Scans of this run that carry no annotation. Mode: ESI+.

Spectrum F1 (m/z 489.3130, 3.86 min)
177.1131 | 100; 178.1150 | 39; 199.0909 | 53; 218.0992 | 46; 221.1366 | 52; 228.1104 | 36; 233.0759 | 48; 240.1535 | 35; 245.0526 | 37; 259.1148 | 37; 260.0976 | 41; 300.0817 | 37; 314.1723 | 36; 324.9826 | 33; 359.1835 | 33; 389.2399 | 33; 435.2131 | 75; 469.2419 | 69; 469.7402 | 34; 473.0600 | 35; 481.2584 | 51; 487.1608 | 41

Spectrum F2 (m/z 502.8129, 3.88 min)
177.1112 | 100; 210.0752 | 59; 244.1246 | 61; 245.1082 | 46; 249.0992 | 66; 249.1451 | 70; 264.0609 | 46; 269.9868 | 55; 287.1467 | 58; 299.1029 | 61; 309.1953 | 48; 331.1816 | 46; 338.8723 | 50; 358.6610 | 54; 361.1251 | 46; 371.0210 | 54; 377.2133 | 80; 377.4638 | 59; 386.4744 | 62; 435.2041 | 75; 462.1892 | 60; 473.2515 | 50

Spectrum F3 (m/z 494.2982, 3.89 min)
177.1140 | 25; 214.1040 | 24; 221.1475 | 23; 249.1146 | 23; 251.1385 | 23; 270.1831 | 25; 283.1377 | 26; 284.1391 | 33; 295.0694 | 25; 311.1747 | 23; 317.9722 | 39; 362.9930 | 22; 409.0088 | 21; 414.7724 | 22; 422.9974 | 24; 448.0943 | 22; 465.2581 | 27; 474.1803 | 26; 491.2550 | 32; 491.2886 | 33; 491.7630 | 100; 492.2511 | 27

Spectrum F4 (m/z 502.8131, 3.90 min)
177.1088 | 100; 177.1395 | 42; 188.0942 | 41; 195.1192 | 84; 221.1371 | 69; 239.1448 | 63; 249.1094 | 39; 262.1331 | 35; 284.1791 | 40; 286.0483 | 46; 288.0950 | 37; 305.1524 | 38; 326.0615 | 44; 327.2191 | 55; 332.1724 | 46; 377.3931 | 43; 390.9079 | 44; 393.0429 | 37; 435.2188 | 68; 436.2200 | 52; 461.0623 | 42; 479.2430 | 42

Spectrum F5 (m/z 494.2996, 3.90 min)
177.1096 | 100; 251.0318 | 53; 265.1635 | 59; 267.1902 | 44; 276.8799 | 42; 282.9585 | 42; 304.1571 | 32; 313.9242 | 40; 326.9757 | 49; 331.0401 | 39; 358.9388 | 45; 365.0725 | 41; 377.8656 | 44; 379.1791 | 49; 431.8945 | 49; 439.9306 | 42; 459.4996 | 53; 467.6716 | 45; 473.2392 | 40; 476.3324 | 62; 491.7688 | 45; 492.2587 | 35

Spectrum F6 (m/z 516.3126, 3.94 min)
177.0154 | 29; 177.1143 | 100; 213.1180 | 24; 229.0380 | 25; 235.1306 | 30; 239.0928 | 37; 246.1442 | 29; 252.9687 | 24; 265.1571 | 38; 274.8627 | 26; 311.0891 | 25; 339.1953 | 24; 346.9623 | 41; 368.9683 | 31; 410.8620 | 26; 424.4730 | 28; 442.4788 | 51; 480.1137 | 24; 489.2505 | 29; 491.2708 | 24; 498.2808 | 28; 514.2863 | 28

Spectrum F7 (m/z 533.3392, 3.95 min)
177.1135 | 86; 188.1045 | 31; 218.0945 | 23; 221.1367 | 100; 243.1584 | 22; 263.1587 | 22; 265.1645 | 23; 283.1774 | 37; 309.1899 | 31; 327.1986 | 29; 331.1739 | 54; 353.2181 | 34; 365.1330 | 21; 375.2009 | 43; 441.2527 | 22; 454.1276 | 22; 479.2499 | 30; 507.2814 | 52; 513.2768 | 77; 513.7799 | 58; 523.2722 | 30

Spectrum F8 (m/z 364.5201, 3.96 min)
174.0680 | 45; 176.0041 | 37; 179.0778 | 42; 193.0676 | 39; 205.0406 | 39; 207.0554 | 62; 211.0302 | 41; 224.0172 | 49; 227.1073 | 51; 229.0443 | 58; 233.0779 | 36; 239.8785 | 36; 248.9800 | 41; 251.0849 | 81; 262.1162 | 69; 268.9734 | 43; 284.1392 | 72; 288.1393 | 49; 293.1467 | 70; 304.0889 | 100; 314.9394 | 43; 350.0750 | 44

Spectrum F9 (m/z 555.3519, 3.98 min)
177.1085 | 43; 199.1232 | 24; 221.1379 | 100; 222.1445 | 25; 243.1148 | 28; 265.1654 | 28; 284.1775 | 26; 287.1427 | 39; 347.1630 | 26; 349.1778 | 36; 375.2049 | 25; 388.8984 | 22; 390.9037 | 25; 393.1991 | 21; 437.2305 | 28; 463.2510 | 31; 479.2395 | 22; 481.2604 | 29; 507.2693 | 25; 523.2764 | 24; 525.2879 | 44; 546.2911 | 24

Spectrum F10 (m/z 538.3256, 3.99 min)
177.1103 | 72; 204.0577 | 64; 205.1277 | 64; 240.1130 | 96; 315.9143 | 58; 333.0109 | 76; 341.2268 | 49; 345.1479 | 53; 346.1413 | 55; 367.0847 | 62; 369.0617 | 50; 418.0396 | 66; 420.9290 | 48; 421.8556 | 51; 424.4757 | 70; 465.5635 | 56; 477.8435 | 57; 479.1809 | 48; 521.2113 | 50; 531.8088 | 53; 535.2814 | 100; 535.7884 | 53

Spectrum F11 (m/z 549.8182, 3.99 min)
177.1102 | 100; 205.1418 | 26; 221.1367 | 65; 221.1606 | 38; 225.1032 | 28; 239.1485 | 32; 261.1285 | 40; 265.1628 | 29; 267.1759 | 29; 283.9805 | 28; 322.9913 | 28; 374.8834 | 27; 375.6583 | 52; 385.2266 | 28; 393.2001 | 58; 437.0912 | 26; 443.4851 | 30; 503.8681 | 32; 508.2848 | 49; 524.2748 | 30; 525.2868 | 57; 546.2596 | 30

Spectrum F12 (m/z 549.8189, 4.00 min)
177.1134 | 92; 197.1696 | 55; 199.0979 | 52; 201.1520 | 62; 287.1448 | 59; 311.1935 | 59; 313.1600 | 61; 349.1767 | 57; 361.0135 | 63; 365.1123 | 65; 368.9366 | 63; 384.0878 | 65; 403.0522 | 68; 405.4763 | 56; 419.2222 | 77; 434.1550 | 54; 435.2215 | 89; 479.2407 | 100; 480.4779 | 77; 482.9832 | 59; 490.9386 | 71; 529.1888 | 56

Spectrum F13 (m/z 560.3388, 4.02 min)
177.1122 | 48; 198.0879 | 41; 220.1239 | 45; 221.1384 | 69; 260.2034 | 39; 267.0447 | 46; 267.1742 | 37; 354.2285 | 41; 357.9485 | 39; 371.2242 | 38; 388.9912 | 44; 393.8652 | 50; 398.9756 | 39; 400.8788 | 37; 419.2372 | 36; 445.1720 | 52; 455.0997 | 51; 522.8314 | 36; 527.7830 | 37; 557.2947 | 81; 557.8067 | 100; 558.2935 | 61

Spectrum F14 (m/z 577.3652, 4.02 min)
166.0929 | 16; 177.1121 | 100; 188.1042 | 20; 199.1237 | 34; 219.1189 | 23; 221.1364 | 78; 245.1391 | 18; 265.1598 | 21; 283.1722 | 19; 309.1908 | 54; 349.1776 | 34; 375.2015 | 24; 419.2318 | 20; 463.2446 | 17; 479.2418 | 19; 481.2614 | 18; 507.2697 | 15; 524.2701 | 23; 525.2769 | 17; 551.3072 | 16; 567.3033 | 24; 569.3157 | 19

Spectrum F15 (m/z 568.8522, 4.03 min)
177.1105 | 100; 178.1203 | 23; 188.0971 | 30; 219.1153 | 21; 265.1694 | 43; 269.1470 | 20; 283.1787 | 44; 291.0297 | 28; 339.1865 | 23; 353.2185 | 23; 370.2108 | 20; 389.0067 | 23; 419.2296 | 24; 433.6575 | 26; 464.2227 | 26; 473.1980 | 20; 479.2407 | 23; 498.4882 | 24; 523.2827 | 27; 547.7849 | 21; 549.5406 | 22; 567.3176 | 30

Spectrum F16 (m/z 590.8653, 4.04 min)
166.0963 | 20; 174.8040 | 17; 177.0896 | 17; 177.1108 | 91; 199.0883 | 20; 201.1120 | 30; 221.1382 | 100; 265.1595 | 25; 283.1772 | 18; 309.2013 | 19; 327.2062 | 22; 332.1317 | 17; 371.2298 | 17; 379.9825 | 17; 406.8525 | 15; 436.9963 | 16; 437.2308 | 22; 479.2394 | 19; 491.8217 | 20; 523.9675 | 19; 569.3081 | 17; 589.1782 | 18

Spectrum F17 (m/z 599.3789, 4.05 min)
177.1127 | 51; 219.1191 | 55; 221.1389 | 100; 265.1663 | 43; 305.1652 | 23; 309.1950 | 53; 353.2237 | 35; 371.2436 | 23; 375.1925 | 19; 391.1869 | 38; 435.2195 | 23; 437.2352 | 27; 485.3106 | 18; 507.2884 | 34; 525.2867 | 43; 551.3024 | 25; 567.2967 | 28; 569.3123 | 31; 591.3498 | 19; 595.3329 | 20

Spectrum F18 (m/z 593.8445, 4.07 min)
177.1126 | 100; 197.0528 | 34; 212.0654 | 34; 221.1433 | 34; 223.1470 | 47; 243.1174 | 36; 261.1025 | 35; 265.1628 | 69; 304.9966 | 34; 334.9204 | 35; 349.1929 | 48; 371.2267 | 42; 406.1441 | 35; 409.7250 | 34; 418.1574 | 42; 419.2254 | 58; 434.0434 | 36; 435.2160 | 52; 463.2505 | 60; 479.2552 | 52; 514.7489 | 37; 593.8387 | 38

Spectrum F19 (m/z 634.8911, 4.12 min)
175.1044 | 14; 177.1106 | 100; 199.0982 | 13; 199.1258 | 34; 219.1236 | 35; 221.1350 | 83; 223.1473 | 27; 265.1643 | 21; 298.1625 | 14; 309.1930 | 14; 331.1695 | 23; 351.2132 | 19; 353.2223 | 24; 383.6894 | 13; 393.2018 | 14; 393.8638 | 15; 397.2432 | 15; 430.2630 | 15; 459.2767 | 22; 463.2509 | 19; 503.9745 | 13; 569.3209 | 16

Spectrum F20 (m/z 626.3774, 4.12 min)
177.1103 | 32; 203.1210 | 40; 240.1460 | 39; 244.1217 | 37; 263.1501 | 49; 265.1662 | 49; 284.1795 | 38; 304.0499 | 35; 306.1503 | 33; 322.8932 | 32; 350.0596 | 44; 372.2337 | 32; 380.8093 | 35; 436.2141 | 32; 444.1416 | 34; 465.2723 | 37; 467.5638 | 40; 472.1310 | 33; 487.5710 | 31; 598.4625 | 35; 623.3459 | 100; 623.8486 | 64

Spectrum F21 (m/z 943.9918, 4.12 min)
205.0865 | 8; 272.1562 | 6; 307.1880 | 7; 329.9672 | 7; 397.9760 | 7; 433.4855 | 7; 464.8811 | 6; 480.5109 | 10; 482.4695 | 6; 507.4967 | 6; 508.8842 | 8; 573.9327 | 9; 612.7523 | 8; 648.3731 | 6; 648.8715 | 7; 666.9321 | 7; 691.5777 | 7; 695.1583 | 6; 708.5635 | 7; 922.9019 | 9; 941.4918 | 6; 943.9882 | 100

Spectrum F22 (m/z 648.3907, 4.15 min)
177.1110 | 46; 185.0594 | 21; 188.1033 | 23; 199.1264 | 23; 221.1473 | 22; 228.0790 | 23; 239.1538 | 26; 294.9550 | 24; 309.1921 | 22; 310.7143 | 27; 335.0292 | 20; 371.2083 | 23; 479.5624 | 23; 485.2910 | 23; 497.7095 | 31; 511.2695 | 25; 515.0438 | 26; 544.8605 | 22; 567.3047 | 22; 593.3176 | 22; 645.3488 | 100; 645.8521 | 26

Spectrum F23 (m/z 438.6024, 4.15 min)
177.1148 | 86; 190.1204 | 77; 217.1308 | 88; 219.1201 | 87; 221.1345 | 75; 226.0792 | 78; 250.9957 | 95; 254.1327 | 89; 277.0927 | 76; 305.1500 | 76; 309.1890 | 88; 369.1226 | 100; 375.1952 | 75; 406.2640 | 78

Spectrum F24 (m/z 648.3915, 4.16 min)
177.1118 | 100; 179.1263 | 35; 199.1207 | 46; 221.1392 | 40; 232.1303 | 40; 234.8994 | 32; 310.7517 | 35; 401.0397 | 33; 453.6785 | 34; 459.2929 | 36; 470.2623 | 51; 473.4473 | 31; 509.2823 | 31; 530.9931 | 36; 544.6933 | 34; 555.0587 | 34; 567.2636 | 29; 572.5994 | 42; 574.0949 | 33; 578.2034 | 29; 645.3505 | 85; 646.3521 | 53

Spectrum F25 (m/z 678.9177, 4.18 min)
177.1105 | 61; 177.1372 | 11; 199.1231 | 42; 219.1191 | 17; 221.1376 | 100; 222.1415 | 20; 245.1461 | 11; 283.1761 | 24; 309.1920 | 21; 326.2091 | 10; 351.1950 | 12; 353.2127 | 15; 366.4468 | 15; 399.2485 | 11; 415.2575 | 14; 440.2603 | 11; 479.2423 | 11; 485.2872 | 11; 494.4813 | 12; 527.2935 | 13; 590.3759 | 11; 608.2921 | 11

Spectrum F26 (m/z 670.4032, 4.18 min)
177.1104 | 80; 188.1050 | 35; 199.0906 | 48; 201.1083 | 35; 219.1189 | 32; 219.1465 | 32; 221.1302 | 35; 247.1419 | 33; 331.1804 | 48; 353.2215 | 38; 400.2127 | 49; 440.0909 | 36; 444.7292 | 39; 472.7882 | 35; 503.5430 | 34; 524.2646 | 31; 531.8062 | 35; 549.8807 | 41; 562.9417 | 33; 657.3566 | 35; 657.7614 | 36; 667.3637 | 100

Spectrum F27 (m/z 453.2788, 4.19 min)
175.0895 | 26; 177.1086 | 31; 196.0859 | 65; 199.1149 | 33; 221.1400 | 32; 234.1340 | 28; 281.2195 | 41; 283.1838 | 27; 291.1327 | 41; 337.8657 | 28; 379.9254 | 28; 393.2068 | 100; 404.9845 | 38; 419.2363 | 27; 422.2443 | 38; 437.2258 | 42; 447.7387 | 33; 450.2434 | 29; 453.2725 | 48

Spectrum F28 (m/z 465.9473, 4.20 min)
221.1419 | 54; 235.1130 | 50; 262.1199 | 100; 265.1673 | 47; 277.1001 | 71; 281.0795 | 51; 283.1820 | 56; 284.1379 | 77; 299.0875 | 59; 365.1454 | 73; 403.2048 | 51; 437.2300 | 55; 463.2514 | 50

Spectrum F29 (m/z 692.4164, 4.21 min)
166.0894 | 56; 177.1131 | 100; 199.1284 | 45; 213.1219 | 35; 217.1360 | 54; 221.1382 | 72; 221.1734 | 55; 245.1054 | 34; 309.1894 | 49; 371.8442 | 36; 393.2562 | 50; 469.7295 | 34; 531.6127 | 44; 586.6776 | 37; 602.6231 | 56; 624.8549 | 45; 633.0584 | 44; 650.1953 | 35; 689.0848 | 38; 689.3605 | 60; 689.8801 | 56; 690.3737 | 64

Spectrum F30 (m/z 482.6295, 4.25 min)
177.1144 | 100; 187.0285 | 60; 191.1147 | 52; 221.1368 | 90; 349.1845 | 95; 350.1893 | 58; 358.9650 | 51; 437.2556 | 80; 438.2396 | 54

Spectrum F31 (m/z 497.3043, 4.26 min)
305.1552 | 29; 331.1718 | 43; 349.1817 | 77; 393.2096 | 100; 435.2191 | 28; 437.2354 | 33; 481.2615 | 42

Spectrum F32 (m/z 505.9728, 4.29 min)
177.1100 | 64; 195.1160 | 35; 196.0872 | 35; 212.1338 | 34; 216.1293 | 34; 217.1050 | 34; 223.1330 | 37; 243.1171 | 36; 312.9539 | 33; 331.1643 | 37; 341.1238 | 34; 371.2205 | 100; 393.2033 | 30; 424.4949 | 79; 448.2629 | 31; 468.7318 | 43; 481.2607 | 43

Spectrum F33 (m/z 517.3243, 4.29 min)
177.1136 | 43; 221.1371 | 81; 305.1531 | 31; 309.1855 | 32; 349.1831 | 54; 393.2137 | 33; 437.2343 | 51; 481.2599 | 100

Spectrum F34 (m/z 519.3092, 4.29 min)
199.0961 | 60; 218.1029 | 79; 221.1371 | 54; 303.1431 | 65; 309.1903 | 61; 393.2110 | 61; 424.4717 | 60; 435.2223 | 100; 442.4865 | 78; 480.4851 | 57; 481.2548 | 85

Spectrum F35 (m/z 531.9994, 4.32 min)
166.0928 | 47; 177.1107 | 100; 219.1188 | 73; 221.1380 | 56; 392.1897 | 60; 393.2041 | 48; 424.4826 | 51; 433.4733 | 48; 435.2226 | 67; 437.2364 | 96; 464.2537 | 63; 481.2650 | 77; 507.2749 | 54; 525.2916 | 97; 528.6262 | 79

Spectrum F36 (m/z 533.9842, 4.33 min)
188.1040 | 100; 189.1040 | 46; 221.1387 | 48; 265.1660 | 59; 287.1497 | 52; 291.1662 | 73; 320.1836 | 46; 349.1906 | 79; 350.1851 | 52; 393.1980 | 48; 438.2369 | 59; 481.2579 | 83; 503.9276 | 47; 516.9824 | 52; 525.2874 | 45

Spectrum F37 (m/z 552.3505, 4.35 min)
177.1098 | 100; 188.0971 | 51; 199.1272 | 68; 221.1381 | 43; 271.1266 | 43; 309.2024 | 65; 310.1974 | 41; 331.1705 | 50; 438.2372 | 41; 507.2875 | 52; 525.2932 | 99; 550.6456 | 46

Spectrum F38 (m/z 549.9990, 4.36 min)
177.1092 | 100; 195.1258 | 33; 201.1066 | 26; 221.1414 | 28; 243.1190 | 34; 327.2022 | 26; 331.1722 | 24; 347.1884 | 25; 350.1802 | 30; 373.1834 | 27; 374.1544 | 27; 391.1982 | 27; 419.1550 | 25; 443.0773 | 31; 482.2424 | 29; 534.7581 | 27

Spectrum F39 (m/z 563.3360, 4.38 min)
170.0287 | 18; 177.1091 | 100; 201.1119 | 16; 221.1404 | 26; 265.1681 | 27; 283.0512 | 16; 331.1693 | 20; 374.1833 | 19; 377.2236 | 17; 378.0429 | 18; 393.2080 | 22; 394.2128 | 17; 397.2372 | 17; 399.3712 | 16; 408.6920 | 18; 428.0779 | 15; 463.2578 | 17; 479.2422 | 17; 513.2755 | 16; 516.0127 | 17; 548.5403 | 20

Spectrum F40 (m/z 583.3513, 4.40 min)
174.0740 | 72; 177.1118 | 65; 393.2052 | 81; 435.2167 | 93; 437.2357 | 63; 481.2591 | 59; 525.2943 | 58; 569.3165 | 100

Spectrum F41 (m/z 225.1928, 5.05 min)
192.9924 | 9; 207.0870 | 7; 210.1158 | 5; 225.1921 | 100

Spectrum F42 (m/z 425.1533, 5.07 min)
192.9118 | 14; 197.0374 | 15; 203.1075 | 13; 233.0290 | 15; 241.1551 | 8; 251.1664 | 8; 251.1898 | 20; 258.9150 | 8; 262.0664 | 14; 271.0908 | 12; 272.1571 | 8; 289.0713 | 14; 299.2878 | 8; 310.9493 | 15; 325.0528 | 14; 326.1863 | 15; 339.0668 | 16; 349.3706 | 12; 387.0315 | 7; 417.0090 | 7; 423.2356 | 16; 425.1529 | 100

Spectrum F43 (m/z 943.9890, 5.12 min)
243.1727 | 12; 314.9466 | 14; 316.9691 | 20; 346.8918 | 12; 351.9977 | 11; 408.2447 | 14; 421.3490 | 31; 424.4691 | 17; 431.4858 | 13; 439.3592 | 39; 458.0001 | 11; 537.0284 | 14; 565.9648 | 10; 568.6025 | 13; 582.8103 | 12; 594.2429 | 11; 610.2325 | 10; 650.2215 | 16; 752.9286 | 11; 832.1177 | 13; 902.0074 | 21; 943.9880 | 100

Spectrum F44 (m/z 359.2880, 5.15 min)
208.2120 | 13; 226.2130 | 21; 227.2131 | 19; 236.1970 | 31; 256.9550 | 15; 273.1775 | 14; 277.2601 | 44; 278.2497 | 36; 279.1460 | 13; 296.2552 | 15; 305.2530 | 62; 306.2599 | 31; 307.1763 | 16; 312.2279 | 16; 323.2752 | 32; 324.2520 | 100; 325.2510 | 24; 340.2487 | 16; 341.2738 | 15; 342.2563 | 71; 343.2619 | 13; 343.2861 | 18

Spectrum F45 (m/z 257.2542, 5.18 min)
183.1709 | 7; 185.0074 | 16; 204.1168 | 10; 219.0102 | 12; 231.1702 | 5; 237.0897 | 15; 240.2305 | 100; 241.2420 | 19

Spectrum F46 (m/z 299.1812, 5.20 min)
188.1539 | 6; 196.2038 | 30; 202.1212 | 7; 225.1619 | 4; 228.2359 | 4; 230.2390 | 6; 237.2333 | 6; 240.1325 | 7; 242.2087 | 100; 243.0818 | 3; 245.0983 | 5; 250.9562 | 4; 257.2373 | 3; 279.2453 | 3; 282.0580 | 13; 283.0516 | 6; 284.0483 | 3; 297.1754 | 6; 299.1797 | 42

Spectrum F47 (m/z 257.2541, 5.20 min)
183.1738 | 13; 199.1136 | 17; 237.1118 | 17; 240.2330 | 100; 240.9755 | 5; 241.2356 | 48; 241.7260 | 15

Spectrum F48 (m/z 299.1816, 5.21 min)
175.0026 | 21; 180.1352 | 8; 181.0096 | 13; 187.1491 | 10; 196.2087 | 17; 198.2197 | 7; 215.1735 | 9; 216.0522 | 12; 218.1022 | 8; 218.8776 | 10; 228.2277 | 16; 229.1881 | 9; 230.9236 | 7; 242.2086 | 100; 250.0646 | 12; 264.2270 | 7; 282.0528 | 13; 282.0909 | 9; 283.1558 | 5; 297.0667 | 4; 297.0976 | 9

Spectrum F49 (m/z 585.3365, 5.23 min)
202.1036 | 42; 203.1141 | 8; 216.1208 | 39; 244.2227 | 7; 284.1830 | 10; 324.2112 | 45; 331.1678 | 8; 350.2230 | 8; 361.4348 | 8; 371.2174 | 100; 372.2209 | 58; 373.2219 | 7; 385.2463 | 6; 416.2248 | 8; 422.2592 | 6; 446.7993 | 6; 473.1673 | 7; 516.0061 | 6; 537.0179 | 7; 555.2917 | 6; 557.7960 | 7; 582.3430 | 7

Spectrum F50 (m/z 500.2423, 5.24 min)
185.1310 | 18; 207.0278 | 17; 241.0412 | 17; 248.9877 | 24; 253.0489 | 17; 272.0554 | 21; 275.0043 | 18; 279.0389 | 43; 279.1570 | 20; 282.0314 | 18; 289.0317 | 25; 335.0237 | 36; 337.0323 | 17; 407.0789 | 17; 410.0955 | 17; 425.0914 | 41; 451.9502 | 18; 454.2697 | 20; 456.2020 | 19; 481.0860 | 100; 482.0866 | 39; 500.2455 | 36

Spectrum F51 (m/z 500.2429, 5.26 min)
184.1986 | 15; 189.0232 | 21; 192.1088 | 18; 198.2193 | 24; 201.0104 | 15; 215.1813 | 18; 217.1991 | 14; 244.2287 | 14; 253.0477 | 15; 261.0249 | 28; 271.0552 | 18; 276.1602 | 19; 292.0591 | 22; 335.0325 | 17; 347.0652 | 15; 421.0489 | 15; 424.4795 | 21; 425.0894 | 32; 481.0847 | 100; 483.0935 | 21; 491.7223 | 17; 497.2835 | 26

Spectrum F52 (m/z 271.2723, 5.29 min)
193.1520 | 3; 198.1256 | 2; 199.0384 | 2; 210.2180 | 2; 212.8268 | 1; 224.2384 | 14; 227.2466 | 2; 230.2459 | 7; 240.2304 | 100; 241.2338 | 11; 242.8494 | 2; 254.2482 | 12; 255.2481 | 3; 256.2606 | 16

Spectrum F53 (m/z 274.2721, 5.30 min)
212.2264 | 2; 213.2398 | 3; 230.2467 | 6; 235.1634 | 1; 237.1029 | 2; 238.1003 | 2; 239.2480 | 2; 241.2323 | 7; 249.1074 | 1; 256.2614 | 26; 257.2634 | 3; 258.8596 | 1; 274.2722 | 100

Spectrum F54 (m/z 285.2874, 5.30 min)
162.9348 | 1; 198.2204 | 19; 199.2274 | 2; 202.0727 | 2; 224.2363 | 73; 224.2721 | 2; 225.1255 | 3; 225.2220 | 1; 225.2393 | 1; 228.2335 | 3; 237.1046 | 2; 240.1658 | 1; 240.2311 | 100; 240.9804 | 1; 241.2340 | 20; 242.2274 | 2; 243.1437 | 2; 268.2598 | 2; 269.1917 | 2; 270.2447 | 5

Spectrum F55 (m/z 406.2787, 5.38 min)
182.0733 | 12; 191.1777 | 10; 192.1795 | 17; 193.9915 | 13; 250.1129 | 16; 286.2226 | 13; 289.1028 | 14; 292.2160 | 11; 304.2250 | 78; 305.2285 | 11; 307.0881 | 10; 308.8787 | 11; 310.2373 | 18; 321.0631 | 10; 322.2375 | 100; 323.2482 | 19; 328.1789 | 14; 338.1267 | 10; 342.1263 | 11; 350.2242 | 12; 389.2874 | 10; 397.1870 | 12

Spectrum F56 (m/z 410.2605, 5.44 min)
209.0555 | 5; 214.0583 | 5; 219.9866 | 5; 254.1161 | 5; 270.9602 | 6; 289.1125 | 11; 303.2049 | 5; 306.1848 | 5; 327.2046 | 5; 330.2079 | 5; 340.1502 | 5; 348.2398 | 5; 352.9251 | 5; 362.2418 | 5; 365.2418 | 5; 366.2346 | 56; 374.2571 | 6; 380.2546 | 7; 392.2481 | 16; 393.2627 | 11; 394.2664 | 6; 410.2604 | 100

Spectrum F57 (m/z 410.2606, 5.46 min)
191.1053 | 14; 197.0742 | 13; 198.9932 | 14; 203.0172 | 14; 218.1110 | 17; 227.0225 | 15; 231.0427 | 15; 241.2132 | 14; 261.0998 | 13; 267.1040 | 16; 270.1577 | 15; 281.1675 | 12; 284.9995 | 19; 286.1745 | 21; 288.1167 | 15; 310.1464 | 13; 329.1505 | 12; 345.2093 | 15; 351.2188 | 14; 374.2541 | 12; 394.9394 | 13; 410.2603 | 100

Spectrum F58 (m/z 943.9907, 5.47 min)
189.1637 | 6; 195.0702 | 5; 201.1611 | 7; 203.1786 | 8; 207.1788 | 8; 215.1742 | 8; 219.1729 | 10; 245.1891 | 9; 246.1923 | 7; 259.1991 | 7; 381.3151 | 7; 382.3214 | 6; 403.3349 | 5; 404.3378 | 7; 410.3510 | 10; 421.3437 | 53; 422.3481 | 39; 437.3425 | 4; 439.3565 | 100; 440.3570 | 29; 441.3625 | 12; 943.9880 | 23

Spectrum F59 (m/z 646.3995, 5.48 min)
171.0722 | 18; 187.1050 | 27; 195.0738 | 27; 217.1518 | 44; 242.1793 | 23; 254.1723 | 100; 255.1770 | 18; 256.1299 | 55; 272.1814 | 44; 282.1055 | 50; 292.1478 | 19; 293.1850 | 17; 317.1403 | 28; 323.1917 | 44; 341.2035 | 22; 353.1867 | 20; 388.2346 | 20; 391.2241 | 25; 392.2190 | 68; 410.2287 | 29; 417.2019 | 18; 509.2942 | 17

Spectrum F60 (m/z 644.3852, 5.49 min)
195.0735 | 18; 208.1747 | 21; 213.0826 | 35; 217.1561 | 31; 236.1701 | 24; 254.1739 | 100; 256.1290 | 60; 264.0894 | 17; 272.1849 | 32; 274.1310 | 30; 282.1063 | 68; 323.1897 | 38; 341.2050 | 18; 392.2143 | 23; 398.2208 | 26; 410.2246 | 34; 428.2420 | 15; 429.2396 | 16; 491.2765 | 25; 509.2973 | 28; 525.5961 | 15; 527.3104 | 15

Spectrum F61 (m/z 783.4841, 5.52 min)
240.1024 | 14; 247.1665 | 14; 256.1281 | 36; 264.1989 | 55; 274.1397 | 17; 333.2190 | 26; 351.2236 | 14; 359.2225 | 14; 402.2365 | 46; 403.2377 | 18; 409.1617 | 33; 415.2624 | 23; 420.2450 | 35; 421.2479 | 13; 433.2773 | 29; 438.2551 | 14; 492.3268 | 16; 502.2887 | 30; 519.3140 | 31; 520.3114 | 35; 765.4880 | 16; 783.4804 | 100

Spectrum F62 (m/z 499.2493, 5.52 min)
217.9668 | 5; 239.1565 | 4; 241.1367 | 6; 256.1637 | 4; 258.1347 | 5; 267.0949 | 4; 273.1010 | 4; 279.0948 | 6; 293.2323 | 4; 305.1232 | 5; 315.2650 | 4; 316.9514 | 5; 358.1666 | 5; 364.1336 | 6; 381.6982 | 5; 398.9887 | 5; 405.2512 | 5; 409.3504 | 4; 417.0967 | 5; 433.9354 | 3; 454.9337 | 5; 499.2526 | 100

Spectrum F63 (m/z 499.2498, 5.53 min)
162.0269 | 12; 255.1234 | 11; 306.1286 | 9; 313.2009 | 5; 323.0213 | 6; 330.1919 | 5; 333.0538 | 6; 334.0584 | 6; 341.2880 | 5; 371.2133 | 11; 382.1118 | 6; 387.1415 | 6; 402.0364 | 6; 410.2194 | 6; 417.1643 | 6; 418.8728 | 8; 419.1859 | 5; 427.0914 | 6; 427.3520 | 14; 456.3671 | 8; 469.2089 | 6; 499.2491 | 100

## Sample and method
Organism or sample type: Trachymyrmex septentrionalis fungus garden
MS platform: maXis
Sample: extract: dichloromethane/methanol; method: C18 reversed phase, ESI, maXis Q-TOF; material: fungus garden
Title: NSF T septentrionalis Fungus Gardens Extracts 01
